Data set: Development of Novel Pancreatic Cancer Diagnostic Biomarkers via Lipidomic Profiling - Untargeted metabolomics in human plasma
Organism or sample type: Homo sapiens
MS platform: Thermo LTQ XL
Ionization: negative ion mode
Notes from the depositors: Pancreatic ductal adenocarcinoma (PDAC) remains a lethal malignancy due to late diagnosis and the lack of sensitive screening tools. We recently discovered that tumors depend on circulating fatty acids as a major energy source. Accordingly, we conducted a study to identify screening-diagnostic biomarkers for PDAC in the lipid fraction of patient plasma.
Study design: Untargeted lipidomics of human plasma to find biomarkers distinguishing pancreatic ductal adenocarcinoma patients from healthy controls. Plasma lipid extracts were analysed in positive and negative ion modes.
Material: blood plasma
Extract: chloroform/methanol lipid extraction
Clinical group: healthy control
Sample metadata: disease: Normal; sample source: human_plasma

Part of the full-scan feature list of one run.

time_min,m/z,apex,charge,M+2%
7.25,138.0,2.4e4,-,-
7.25,271.2,2.2e4,-,-
7.25,131.1,1.7e4,-,-
7.27,257.2,2.7e4,-,-
7.28,181.0,1.8e4,-,-
7.30,293.2,1.8e4,-,-
7.34,852.6,1.8e4,-,-
7.38,722.5,1.9e5,1,-
7.38,243.2,3.9e4,-,-
7.39,271.2,3.8e4,-,-
7.40,395.4,6.4e4,-,-
7.40,437.4,3.8e4,-,-
7.40,285.2,3.6e4,-,-
7.40,257.2,3.5e4,-,-
7.40,341.3,2.8e4,-,-
7.40,451.5,2.7e4,-,-
7.40,439.4,2.5e4,-,-
7.41,409.4,4.9e4,-,-
7.41,423.4,4.7e4,-,-
7.41,313.3,3.2e4,-,-
7.41,367.4,2.9e4,-,-
7.42,327.3,3.2e4,-,-
7.46,355.3,2.8e4,-,-
7.47,113.0,9.4e5,-,-
7.47,748.5,1.7e5,1,-
7.47,381.4,5.6e4,-,-
7.47,91.0,4.3e4,-,-
7.47,299.3,4.3e4,-,-
7.47,453.4,2.9e4,-,-
7.51,201.1,2.2e4,-,-
7.52,243.2,3.2e4,-,-
7.52,213.0,3.2e4,-,-
7.52,187.1,3.2e4,-,-
7.52,181.0,3.0e4,-,-
7.52,215.2,2.8e4,-,-
7.57,173.1,6.5e4,-,-
7.58,187.1,3.8e4,-,-
7.58,201.1,3.2e4,-,-
7.58,138.0,2.3e4,-,-
7.58,131.1,1.6e4,-,-
